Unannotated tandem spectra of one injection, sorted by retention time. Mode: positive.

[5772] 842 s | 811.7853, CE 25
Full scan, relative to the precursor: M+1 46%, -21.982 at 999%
VERY STRONG (over 50%):
811.7844
WEAK (up to 5%):
81.9064 86.8894 119.0336 152.0130 184.0732 368.0433 626.7189 650.1877 736.0582

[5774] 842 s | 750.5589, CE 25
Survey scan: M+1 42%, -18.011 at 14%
VERY STRONG (over 50%):
88.1127
MEDIUM (5 to 20%):
593.6285
WEAK (up to 5%):
97.8760 400.3936 534.7557 562.4836 643.2211

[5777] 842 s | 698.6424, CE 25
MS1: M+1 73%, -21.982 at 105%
VERY STRONG (over 50%):
698.6404
WEAK (up to 5%):
114.1275 227.2325 365.6721 371.4265 445.2368 478.9174

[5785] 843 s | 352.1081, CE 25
VERY STRONG (over 50%):
102.1282
STRONG (20 to 50%):
97.4843
MEDIUM (5 to 20%):
165.3465 277.3935

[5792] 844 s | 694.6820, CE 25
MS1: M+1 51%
VERY STRONG (over 50%):
264.2686
STRONG (20 to 50%):
632.6333
MEDIUM (5 to 20%):
252.2690 282.2794 614.6218
WEAK (up to 5%):
264.2476 264.2973

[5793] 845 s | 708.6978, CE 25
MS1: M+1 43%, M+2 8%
VERY STRONG (over 50%):
97.4835
STRONG (20 to 50%):
86.9833 129.5503 204.4636 239.8977 295.6682 551.3237

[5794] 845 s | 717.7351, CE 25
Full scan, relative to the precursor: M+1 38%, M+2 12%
VERY STRONG (over 50%):
125.1076 593.6342
MEDIUM (5 to 20%):
522.5972 674.6899 717.7274
WEAK (up to 5%):
82.9077 84.0814 94.0139 178.8686 310.9410 346.6568 374.7426 699.6259

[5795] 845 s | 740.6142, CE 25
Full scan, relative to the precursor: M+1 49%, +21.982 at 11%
VERY STRONG (over 50%):
672.6268
WEAK (up to 5%):
88.1123 132.0383 724.1835

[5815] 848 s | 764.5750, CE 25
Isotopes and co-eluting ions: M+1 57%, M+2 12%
VERY STRONG (over 50%):
102.1283
WEAK (up to 5%):
208.0153 225.1836 256.9025 424.9574 542.7779 545.1424 602.5378 730.1730

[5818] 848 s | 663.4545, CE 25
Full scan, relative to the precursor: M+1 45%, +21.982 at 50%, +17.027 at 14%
VERY STRONG (over 50%):
495.2662 551.3286
STRONG (20 to 50%):
439.2024 607.3905
MEDIUM (5 to 20%):
495.1935 663.4622
WEAK (up to 5%):
99.0921 134.8941 179.1011 193.0534 295.2254 447.7619 625.0399

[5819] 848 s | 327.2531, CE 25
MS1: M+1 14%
VERY STRONG (over 50%):
89.0604 95.0861 127.1118 327.2518
STRONG (20 to 50%):
109.1015 145.0958 243.1969

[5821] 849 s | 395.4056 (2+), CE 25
VERY STRONG (over 50%):
386.8920 395.4054
STRONG (20 to 50%):
387.3937
MEDIUM (5 to 20%):
337.8519
WEAK (up to 5%):
97.4822 123.0917 338.3538 358.3624 522.5948 715.7180 732.7424

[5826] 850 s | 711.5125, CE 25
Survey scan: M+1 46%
VERY STRONG (over 50%):
134.1578 711.5027
STRONG (20 to 50%):
149.8555 174.1071 191.2055 303.2306 350.2751 504.1611

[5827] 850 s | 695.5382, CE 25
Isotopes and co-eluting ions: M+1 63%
VERY STRONG (over 50%):
695.5376
WEAK (up to 5%):
94.0038 463.9843 674.7885

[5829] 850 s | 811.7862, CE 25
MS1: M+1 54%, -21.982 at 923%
VERY STRONG (over 50%):
811.7852
WEAK (up to 5%):
109.9403 184.0738 259.9246 315.2296

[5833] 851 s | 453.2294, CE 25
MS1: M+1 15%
VERY STRONG (over 50%):
102.1283
MEDIUM (5 to 20%):
97.4825
WEAK (up to 5%):
88.3619 148.8321 383.5021

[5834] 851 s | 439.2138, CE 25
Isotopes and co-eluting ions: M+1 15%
VERY STRONG (over 50%):
102.1282
STRONG (20 to 50%):
88.1127
WEAK (up to 5%):
130.9401 404.4098

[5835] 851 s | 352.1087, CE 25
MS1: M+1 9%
VERY STRONG (over 50%):
102.1282
WEAK (up to 5%):
128.9747 275.2174 291.3336

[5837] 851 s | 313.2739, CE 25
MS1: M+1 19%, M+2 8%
VERY STRONG (over 50%):
313.2733
STRONG (20 to 50%):
252.2726 269.9677 271.2270

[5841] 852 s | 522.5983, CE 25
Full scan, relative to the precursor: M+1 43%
VERY STRONG (over 50%):
522.5981
WEAK (up to 5%):
248.3090 371.8433 441.3694

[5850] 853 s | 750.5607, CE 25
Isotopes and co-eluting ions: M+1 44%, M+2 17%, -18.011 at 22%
VERY STRONG (over 50%):
88.1127
WEAK (up to 5%):
87.9898 219.0832 246.7919 262.2652 409.3088

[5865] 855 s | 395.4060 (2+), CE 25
VERY STRONG (over 50%):
386.8919 395.4054
STRONG (20 to 50%):
387.3939
MEDIUM (5 to 20%):
337.8507
WEAK (up to 5%):
97.4834 123.0926 191.4464 358.8667 372.8748 522.5965 644.8205 715.7225 732.7461

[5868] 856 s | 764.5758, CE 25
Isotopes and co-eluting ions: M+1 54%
VERY STRONG (over 50%):
102.1283
WEAK (up to 5%):
231.0032 534.3492

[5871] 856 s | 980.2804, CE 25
VERY STRONG (over 50%):
167.0553 239.0952 299.0620 355.0687 359.0282
STRONG (20 to 50%):
91.0579 225.0431 415.0363 418.9953 429.0875
MEDIUM (5 to 20%):
281.0506 678.1446 858.5887

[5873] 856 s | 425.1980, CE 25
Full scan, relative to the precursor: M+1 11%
VERY STRONG (over 50%):
88.1129 220.9347
STRONG (20 to 50%):
90.9774 102.1283 129.1164 160.9534 288.9227

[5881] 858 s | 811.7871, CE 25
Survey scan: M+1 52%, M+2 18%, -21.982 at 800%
VERY STRONG (over 50%):
811.7853
WEAK (up to 5%):
143.1108 146.9845 147.9071 184.0737 488.7847 625.4717

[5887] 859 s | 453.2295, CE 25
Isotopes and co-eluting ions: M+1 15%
VERY STRONG (over 50%):
102.1283

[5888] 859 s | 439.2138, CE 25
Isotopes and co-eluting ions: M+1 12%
VERY STRONG (over 50%):
102.1283
STRONG (20 to 50%):
88.1127
WEAK (up to 5%):
296.7604 370.8467

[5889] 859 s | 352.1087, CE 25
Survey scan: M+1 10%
VERY STRONG (over 50%):
102.1283
WEAK (up to 5%):
105.9222 204.7980

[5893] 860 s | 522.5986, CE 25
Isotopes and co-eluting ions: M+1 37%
VERY STRONG (over 50%):
522.5981
WEAK (up to 5%):
232.9342 498.2284

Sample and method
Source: Homo sapiens
Mass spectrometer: Thermo Q Exactive Orbitrap
This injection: genotype: STBD1 knockdown (shSTBD1); extract: methanol-chloroform lipid extraction; material: renal cancer cells; strain: RCC4; method: positive ion mode; medium: DMEM with 10% fetal bovine serum
Title: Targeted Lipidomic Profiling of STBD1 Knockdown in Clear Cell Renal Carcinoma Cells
